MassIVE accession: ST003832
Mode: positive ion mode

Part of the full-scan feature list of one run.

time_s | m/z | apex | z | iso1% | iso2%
86 | 627.533 | 1.1e6 | 1 | 41 | 11
86 | 84.508 | 6.4e5 | - | - | -
88 | 904.589 | 2.3e6 | 1 | 60 | 25
88 | 790.559 | 1.5e6 | 1 | 44 | 42
88 | 87.399 | 1.1e6 | - | - | -
88 | 869.371 | 6.0e5 | 1 | 52 | 21
88 | 902.573 | 5.6e5 | 1 | 43 | -
89 | 766.536 | 2.3e6 | 1 | 49 | -
89 | 750.539 | 1.4e6 | 1 | 42 | -
89 | 794.567 | 1.0e6 | 1 | 58 | -
89 | 902.393 | 5.6e5 | 1 | 66 | -
89 | 654.331 | 5.3e5 | 1 | 45 | -
91 | 808.583 | 2.3e7 | 1 | 50 | -
91 | 810.598 | 2.2e7 | 1 | 52 | 23
91 | 391.284 | 1.2e7 | 1 | 24 | -
91 | 768.587 | 7.2e6 | 1 | 48 | 17
91 | 794.603 | 6.2e6 | 1 | 52 | -
91 | 768.551 | 4.6e6 | 1 | 50 | 21
91 | 806.568 | 4.5e6 | 1 | 52 | -
91 | 834.599 | 4.1e6 | 1 | 50 | -
91 | 746.568 | 4.1e6 | 1 | 47 | 14
91 | 836.613 | 3.9e6 | 1 | 56 | -
91 | 832.583 | 3.9e6 | 1 | 55 | -
91 | 780.552 | 3.3e6 | 1 | 47 | -
91 | 149.023 | 2.4e6 | - | - | -
91 | 724.526 | 2.3e6 | 1 | 46 | 15
91 | 830.568 | 2.2e6 | 1 | 51 | -
91 | 744.553 | 2.1e6 | 1 | 48 | -
91 | 792.588 | 2.0e6 | 1 | 59 | -
91 | 858.597 | 2.0e6 | 1 | 44 | -
91 | 856.582 | 1.8e6 | 1 | 51 | -
91 | 256.850 | 1.2e6 | 3 | 40 | -
91 | 718.537 | 1.2e6 | 1 | 53 | -
91 | 754.535 | 1.0e6 | 1 | 55 | -
91 | 716.557 | 9.6e5 | 1 | 55 | -
91 | 772.619 | 9.3e5 | 1 | 63 | -
91 | 449.337 | 8.4e5 | 1 | 34 | -
91 | 798.596 | 6.4e5 | 1 | 35 | -
91 | 780.588 | 6.3e5 | 1 | 65 | -
91 | 89.953 | 6.2e5 | - | - | -
91 | 90.177 | 5.9e5 | - | - | -
91 | 740.521 | 5.9e5 | 1 | 41 | -
91 | 804.552 | 5.6e5 | 1 | 52 | -
92 | 760.582 | 5.0e7 | 1 | 45 | 13
92 | 786.598 | 3.2e7 | 1 | 49 | -
92 | 732.553 | 2.0e7 | 1 | 46 | 22
92 | 782.567 | 2.0e7 | 1 | 50 | -
92 | 758.567 | 1.7e7 | 1 | 46 | -
92 | 788.613 | 1.3e7 | 1 | 41 | 11
92 | 784.581 | 8.9e6 | 1 | 46 | -
92 | 706.537 | 4.5e6 | 1 | 43 | 11
92 | 796.618 | 4.0e6 | 1 | 48 | 16
92 | 766.572 | 4.0e6 | 1 | 52 | -
92 | 746.604 | 3.8e6 | 1 | 50 | 14
92 | 718.573 | 3.2e6 | 1 | 45 | 23
92 | 84.508 | 2.8e6 | 1 | 7 | -
92 | 384.771 | 2.8e6 | 2 | 39 | -
92 | 772.583 | 2.4e6 | 1 | 57 | -
92 | 756.551 | 2.1e6 | 1 | 60 | -
92 | 752.556 | 2.1e6 | 1 | 51 | 21
92 | 774.598 | 2.1e6 | 1 | 45 | 10
92 | 744.589 | 1.9e6 | 1 | 48 | -
92 | 87.399 | 1.7e6 | 1 | 9 | -
92 | 184.073 | 1.5e6 | 1 | 8 | -
92 | 89.842 | 1.3e6 | - | - | -
92 | 84.620 | 1.2e6 | - | - | -
92 | 796.582 | 1.2e6 | 1 | 57 | -
92 | 81.394 | 1.1e6 | - | - | -
92 | 90.066 | 1.1e6 | - | - | -
92 | 86.951 | 1.1e6 | - | - | -
92 | 84.284 | 9.5e5 | 1 | 12 | -
92 | 87.510 | 8.3e5 | - | - | -
92 | 820.619 | 6.7e5 | 1 | 47 | -
92 | 800.614 | 6.4e5 | 1 | 52 | 19
92 | 87.623 | 5.4e5 | - | - | -
92 | 87.063 | 5.4e5 | - | - | -
94 | 730.537 | 3.1e6 | 1 | 47 | -
94 | 854.567 | 1.2e6 | 1 | 68 | -
94 | 720.551 | 6.3e5 | 1 | 52 | 13
95 | 393.285 | 1.3e7 | 1 | 22 | 3
95 | 704.577 | 5.1e6 | 1 | 27 | -
95 | 376.259 | 4.5e6 | 1 | 21 | 3
95 | 704.523 | 2.1e6 | 1 | 37 | -
95 | 860.612 | 9.0e5 | - | - | -
95 | 862.625 | 6.5e5 | 1 | 55 | -
95 | 692.557 | 6.0e5 | 1 | 55 | -
97 | 701.557 | 1.4e6 | - | - | -
97 | 352.160 | 7.2e5 | - | - | -
98 | 243.183 | 2.0e6 | 2 | 32 | -
101 | 675.542 | 6.9e5 | 1 | 40 | 15
103 | 703.573 | 1.1e7 | - | - | -
103 | 78.174 | 6.0e5 | - | - | -
104 | 524.371 | 1.2e6 | - | - | -
106 | 122.096 | 5.8e5 | - | - | -
110 | 434.312 | 2.7e6 | 1 | 24 | 2
112 | 496.339 | 5.9e5 | 1 | 32 | -
117 | 813.681 | 6.4e5 | 1 | 53 | -
123 | 176.071 | 7.2e5 | 1 | 15 | -
124 | 335.105 | 2.5e6 | 1 | 16 | 4
124 | 160.043 | 1.6e6 | 1 | 6 | 6
